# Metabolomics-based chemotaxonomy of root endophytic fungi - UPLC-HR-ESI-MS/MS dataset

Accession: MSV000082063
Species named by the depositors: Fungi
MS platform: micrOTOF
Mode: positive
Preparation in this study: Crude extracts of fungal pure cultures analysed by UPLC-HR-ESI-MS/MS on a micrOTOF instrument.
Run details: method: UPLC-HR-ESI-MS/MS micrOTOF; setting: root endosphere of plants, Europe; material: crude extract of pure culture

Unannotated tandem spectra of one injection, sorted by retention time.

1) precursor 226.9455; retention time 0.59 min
97.9614|80,97.9677|83,97.9740|47,99.0203|50,105.0694|97,113.0196|90,119.0114|80,161.0441|100,168.0993|90,176.9239|73
183.0756|100,207.1035|53

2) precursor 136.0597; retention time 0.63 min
125.0940|100,125.1082|67

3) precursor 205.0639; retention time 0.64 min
97.0271|52,97.0333|83,97.0396|60,97.9614|60,97.9677|65,97.9991|80,98.0054|100,98.0117|60,98.9697|58,103.0417|55
103.0481|80,103.0546|58,107.0511|52,107.0576|73,111.0232|55,118.0572|73,118.0641|67,121.9951|62,122.0022|85,122.0723|67
124.0661|77,124.0732|70,128.1023|58,130.0359|62,145.0993|60,145.1069|55,163.0247|58,163.0328|83

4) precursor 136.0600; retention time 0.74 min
119.0322|100,119.0391|85,125.1082|92

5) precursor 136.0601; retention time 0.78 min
125.0940|100

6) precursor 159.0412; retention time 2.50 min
103.0546|68,116.0372|100,120.0738|100,155.8960|43,156.0705|96

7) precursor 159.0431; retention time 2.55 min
100.0721|34,100.0785|53,100.0848|34,115.0473|34,115.0542|53,115.0610|28,116.0509|53,116.0577|100,116.0646|81,116.0714|28
155.8801|38

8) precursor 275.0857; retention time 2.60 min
97.0271|49,109.0779|41,121.0221|49,130.9718|54,133.1027|87,135.0367|42,136.0793|41,137.0069|43,149.0193|100,161.0360|49
162.0936|39,167.0224|58,173.0845|42,201.0793|61,201.1063|77,202.0711|48,202.0892|51,211.0615|48,218.0944|46,219.0333|54
220.0590|41,247.0990|94

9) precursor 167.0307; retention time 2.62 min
95.0418|15,95.0480|16,104.9717|12,105.0694|71,107.0840|100,109.0712|28,115.0405|12,124.1228|15,133.0148|13,136.9549|16
151.0184|15

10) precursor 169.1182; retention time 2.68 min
95.0789|17,95.0851|25,95.0913|17,103.0546|53,105.0433|35,105.0694|100,106.0612|29,114.0821|29,119.0460|21,133.0148|24
133.0734|37

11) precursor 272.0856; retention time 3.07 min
109.0580|20,143.0867|24,145.0993|15,153.0623|23,157.0637|20,158.0519|16,159.0355|100,160.0463|21,181.0362|29,181.0618|58
185.0574|92,195.0907|18,199.0671|80,213.0220|19,227.0668|17

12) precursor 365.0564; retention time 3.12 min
106.0350|30,107.0445|44,121.0291|29,147.0412|57,163.0329|39,164.0399|33,176.0381|34,191.0228|47,191.0755|35,207.0761|40
210.0662|29,221.0493|55,236.0736|26,249.0496|58,265.0439|79,273.0440|32,277.0464|100,301.0439|47,305.0461|33,337.0698|31

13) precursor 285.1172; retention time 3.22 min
102.0513|18,107.0905|19,131.0445|18,135.0883|30,139.0887|20,147.0798|23,149.0891|18,150.0600|19,157.0159|22,159.0435|20
160.9716|26,171.0185|24,171.0435|21,172.0500|25,173.0343|19,189.0529|100,190.0497|47,223.0746|21

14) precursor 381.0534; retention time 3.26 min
131.0445|62,147.0412|19,149.0193|22,159.0355|56,160.0463|55,175.0368|75,176.0465|100,187.0325|22,195.0109|25,223.0651|19
261.0474|47,279.0585|23,289.0339|73,312.8825|28,317.0302|23,317.0528|21,317.0754|20

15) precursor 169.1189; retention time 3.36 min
95.0356|23,95.0418|52,95.0480|49,95.0542|21,95.0789|23,95.0851|25,96.0474|20,97.0459|18,97.0584|27,97.0646|36
97.0709|24,105.0694|100,106.0612|29,106.0808|24,107.0511|34,107.0840|81,108.0522|19,109.0580|29,109.1044|73,110.1017|17
115.0473|20,124.0732|18,133.0954|17

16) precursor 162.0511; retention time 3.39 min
97.0584|40,97.0646|83,97.0709|71,103.0546|57,105.0759|94,114.9929|46,116.0235|91,116.0440|100,117.0519|60,144.0303|54

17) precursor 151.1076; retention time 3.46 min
101.9743|17,105.0629|100,107.0445|35,107.0840|54,115.0473|43

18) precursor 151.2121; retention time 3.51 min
95.0789|10,95.0851|10,95.1099|12,95.1161|9,103.0546|24,105.0694|100,106.0743|9,107.0840|58,108.0918|19,109.0646|13
109.0911|20,115.0542|29,117.0656|30,121.0780|11

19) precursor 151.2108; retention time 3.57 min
97.0584|50,97.0646|100,97.0709|75,97.0771|31,105.0498|84,109.1044|69,123.0849|91

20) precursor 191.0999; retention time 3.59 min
95.0356|50,95.0418|100,95.0480|81,109.0580|94,109.0978|100,115.0405|59,126.0405|66,133.0295|94,135.0441|72,135.0884|94
144.0303|66,146.0188|78,155.0408|81,165.0175|62

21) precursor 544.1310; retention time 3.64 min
145.0993|40,177.0423|38,228.9464|36,241.0369|49,241.0468|47,283.0512|45,283.0619|58,332.0284|40,332.0400|39,365.0277|47
365.0399|52,365.0520|38,367.0691|38,367.0812|41,411.6516|92,411.6774|100,411.7289|38,411.7547|65,427.0627|67,427.0758|70
427.0889|40,431.0223|44,431.0355|43,455.0554|37,463.0837|41,463.0974|40,473.0590|55,473.0728|43

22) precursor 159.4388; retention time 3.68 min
104.0628|100,116.0509|63,131.0518|80,147.0105|77

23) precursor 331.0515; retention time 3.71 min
111.0768|44,112.0360|44,112.0427|52,115.0542|45,133.0954|47,153.1173|77,153.1252|100,153.1330|58,159.0275|47,159.0355|53
166.0798|58,166.0880|50,175.0620|44,189.0355|52,189.0442|53,189.0529|48,189.0617|42,197.0115|50,197.0204|65,202.9388|45
210.0294|61,210.0386|69,215.0569|48,215.0662|56,215.0755|44,215.0848|44,227.0476|48,263.0831|45

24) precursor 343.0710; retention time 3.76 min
95.0851|54,95.0913|40,99.0519|51,99.0582|46,102.1219|49,102.1283|37,109.0911|47,109.0978|42,110.1084|37,128.0592|53
128.0664|53,131.0373|39,131.0445|47,167.0388|35,171.1182|37,186.9890|63,186.9977|100,187.0064|68,189.0704|46,193.9923|51
194.0012|81,194.0100|56,195.0907|56,195.0996|46,218.0287|37,243.0427|39,243.0526|58,243.0625|40

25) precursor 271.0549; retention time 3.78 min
95.0789|47,100.0658|57,100.0721|41,105.0564|47,105.0629|61,115.9620|49,115.9688|45,123.0355|41,123.0426|49,125.0230|51
158.0120|49,158.0200|53,168.0088|53,168.0170|100,168.0252|88,168.0334|41,174.0132|45,174.0216|45,197.1096|47,197.1185|41
199.0402|59,199.0492|59,208.1193|69,208.1285|94,208.1376|65,228.9656|51,228.9752|61,244.0834|47

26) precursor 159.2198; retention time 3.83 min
102.0449|21,103.0481|100,104.0563|20,115.0542|19,129.0529|18,131.0445|39

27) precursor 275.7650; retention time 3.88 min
111.0835|29,118.0572|77,119.0668|100,131.0736|35,143.0791|39,149.0193|57,151.0028|56,151.0497|28,158.9715|33,163.0653|31
164.0237|42,165.0665|98,166.0553|46,168.0664|31,171.0352|49,189.0529|66,229.9757|47,266.2861|42

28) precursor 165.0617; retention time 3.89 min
104.0498|71,107.0511|71,107.0971|85,109.0845|100,109.0978|90,150.0756|41

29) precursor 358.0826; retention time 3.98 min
105.0629|19,109.0978|76,110.0418|22,112.0427|33,137.0961|21,151.1121|100,152.1131|39,169.1219|70,177.0507|39,186.1476|23
191.1018|28,199.0850|24,224.0432|21,228.0727|21,231.0653|20,242.0536|26,254.0861|20,299.0747|20

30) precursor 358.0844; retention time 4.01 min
105.0694|23,109.0845|34,109.0912|67,109.0978|99,109.1044|100,109.1111|66,109.1177|36,113.0939|26,113.9126|27,113.9194|23
115.0882|23,121.0221|26,140.0266|26,151.0965|54,151.1043|81,151.1121|61,151.1199|33,163.0653|23,175.1040|31,175.1124|33
187.0759|24,191.0842|51,191.0930|95,191.1018|85,191.1106|35,217.1014|25,241.0862|24,299.0857|26

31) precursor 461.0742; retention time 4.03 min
109.0912|19,109.0978|21,119.0807|25,119.0876|29,151.1043|23,174.0132|25,183.0928|25,183.1014|24,187.0151|21,187.0238|32
187.0325|23,189.1490|27,209.0090|20,209.0824|20,211.0615|22,221.0305|31,221.0399|22,241.1060|29,241.1158|22,243.0229|24
251.1185|24,251.1286|21,289.0771|22,333.0128|20,344.9981|22,411.6516|100,411.6774|83,411.7547|43

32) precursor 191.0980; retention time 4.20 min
95.0480|33,95.0542|39,104.0174|48,104.0239|52,105.0694|33,105.0759|41,107.0445|30,107.0511|36,107.0840|33,109.0845|30
110.0951|50,110.1017|100,110.1084|85,117.0244|45,117.0313|44,118.0710|39,118.0779|45,121.0291|35,121.0361|33,133.0588|32
135.0441|42,135.0515|33,139.9890|32,163.0815|41,165.0420|36,165.0502|32,173.0761|35,173.0845|44

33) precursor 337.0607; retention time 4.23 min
102.1219|20,102.1283|17,109.0912|54,109.0978|100,109.1044|95,109.1111|58,109.1177|20,121.0640|18,132.0497|17,132.0570|16
151.0965|17,151.1043|27,151.1121|37,151.1199|24,152.1052|22,152.1131|24,205.0614|15,217.0546|15,219.0709|21,219.0803|20
237.0406|14,243.0724|16,256.2469|15,259.0810|29,259.0912|31,259.1014|17,260.0633|14,297.0462|14

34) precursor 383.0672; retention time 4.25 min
110.0684|29,119.0461|100,121.0291|22,135.0441|28,147.0413|94,159.0435|30,161.0522|26,163.0329|41,175.0284|40,177.0507|30
203.0564|23,209.0549|36,254.0456|26,259.0912|25,263.0522|59,264.0729|22,265.0336|23,265.0749|26,291.0565|42,317.0415|23

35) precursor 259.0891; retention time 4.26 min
95.0480|30,97.9614|35,97.9677|39,115.0542|45,118.9421|51,124.1228|28,148.0364|31,151.0263|91,177.0507|41,181.0618|32
185.0661|27,191.0667|43,197.1274|27,203.0655|56,204.0713|28,215.0569|100,227.0668|54,230.0817|26,232.0995|47

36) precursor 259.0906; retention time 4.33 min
95.0727|53,95.0789|56,95.0851|35,97.9614|62,97.9677|100,97.9740|77,97.9803|33,100.9572|47,100.9635|74,100.9699|54
102.9386|35,102.9450|41,105.0238|62,105.0303|85,105.0368|50,113.9872|32,117.0588|35,133.0002|36,141.0656|38,147.0336|33
147.0413|50,147.0490|50,147.0567|47,149.1046|40,171.0269|35,171.0767|40,229.0905|35,229.1001|36

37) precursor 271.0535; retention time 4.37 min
95.0046|77,95.0851|58,95.0913|77,98.9634|63,98.9697|65,101.0146|67,101.0210|79,102.1283|67,105.0694|67,116.0167|98
116.0235|100,129.0673|77,129.0745|60,130.0287|63,146.0879|58,148.0055|81,153.0544|67,156.0943|72,159.0275|65,159.0355|86
171.0767|86,171.0850|84,179.0762|67,239.0297|63,239.0395|67,255.1197|65,258.0088|84,258.0190|84

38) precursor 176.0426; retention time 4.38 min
112.9994|41,118.9698|79,137.9601|62,146.0956|100,147.0413|100

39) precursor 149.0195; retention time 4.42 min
95.0232|27,95.0294|64,95.0356|64,95.9977|58,96.0039|100,96.0101|82,96.0163|39

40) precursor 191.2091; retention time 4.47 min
105.0564|53,106.0612|44,107.0445|54,109.0248|46,115.0542|41,117.0313|56,117.0657|44,119.0461|100,131.0591|46,174.9948|61
175.0284|76

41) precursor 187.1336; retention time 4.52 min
95.0356|17,95.0418|18,95.0480|17,95.0542|10,103.0481|100,105.0303|11,105.0694|11,109.0978|20,115.0542|35,116.0577|16
121.0221|15,131.0445|67,175.0452|13

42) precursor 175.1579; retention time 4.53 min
95.0480|35,96.0474|36,96.0537|54,96.0599|38,101.0338|49,101.0401|39,103.0417|37,103.0481|43,103.0546|34,104.0369|34
104.0434|34,119.0461|49,119.0530|34,121.0151|75,121.0221|100,121.0291|62,122.0232|39,122.0303|34,123.0356|34,130.0359|36
131.0445|45,131.0518|57,147.0259|37,147.0336|72,147.0413|71,150.0522|42,150.0600|37,155.0487|45

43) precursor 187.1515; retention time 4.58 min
95.0851|12,97.9614|16,97.9677|15,101.0401|11,103.0481|100,105.0303|14,108.0456|12,109.0978|40,115.0542|50,117.0313|13
131.0445|98,131.0882|14,146.0341|12

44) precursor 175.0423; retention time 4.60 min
95.0480|7,101.0210|7,101.0274|21,101.0338|38,101.0401|39,101.0465|18,101.0529|7,103.0546|31,108.0588|9,119.0461|26
121.0221|100,127.0980|15,129.0312|28,130.0359|24,147.0413|12

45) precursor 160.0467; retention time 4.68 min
108.0786|92,115.0474|96,124.0238|100,131.0664|81,155.8802|46

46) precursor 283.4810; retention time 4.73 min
102.1219|56,102.1283|49,113.0264|30,121.9952|32,122.0022|45,122.0794|32,134.0055|29,134.0128|38,134.0202|38,134.0275|30
135.9978|37,136.1015|32,151.0809|30,151.1043|36,163.1059|32,171.0269|51,171.0352|87,171.0435|82,171.0518|48,172.0417|31
181.0533|33,189.0355|54,189.0442|90,189.0529|100,189.0617|69,189.0704|33,211.0707|32,238.0978|31

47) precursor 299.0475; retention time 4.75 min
96.0288|43,101.0401|47,101.0465|47,102.1155|53,102.1219|100,102.1283|90,109.0713|47,109.0978|47,118.0917|43,123.1060|59
123.1131|67,131.0082|43,146.1032|66,146.1109|53,167.9100|47,173.0594|50,181.0448|47,186.0003|48,186.0090|43,203.0655|64
206.0903|45,212.0591|45,212.0684|47,215.0569|43,218.0757|45,223.1031|45,232.0898|50,232.0995|53

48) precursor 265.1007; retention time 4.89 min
102.1219|33,105.0694|57,107.0511|86,116.0577|100,128.0592|74,130.0722|50,132.0935|31,135.0367|41,135.0810|43,139.0363|69
141.0580|31,143.0792|46,159.0756|83,160.0865|75,161.0683|29,161.0844|29,173.0845|36,177.0761|31,188.0762|52

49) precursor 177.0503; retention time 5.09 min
102.0385|49,102.0898|44,106.0874|62,117.9606|100,121.0850|60,130.0649|64,131.0518|78,131.0809|58

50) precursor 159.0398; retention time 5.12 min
103.0288|61,103.0352|100,103.0417|74,103.0481|26,129.0601|53,129.0673|53,129.0745|26

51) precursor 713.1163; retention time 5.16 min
120.0808|36,120.0877|36,122.0513|38,160.0463|45,160.0543|37,257.0304|40,257.0406|42,300.0640|38,303.0527|48,303.0638|46
320.0567|35,335.0906|46,335.1022|45,361.0466|33,363.0284|38,411.6517|85,411.6775|100,411.7548|69,431.0883|47,431.1014|39
463.0701|33,463.0838|41,488.0810|34,488.0950|35,649.8359|81,649.8683|54,649.9330|38,649.9654|35
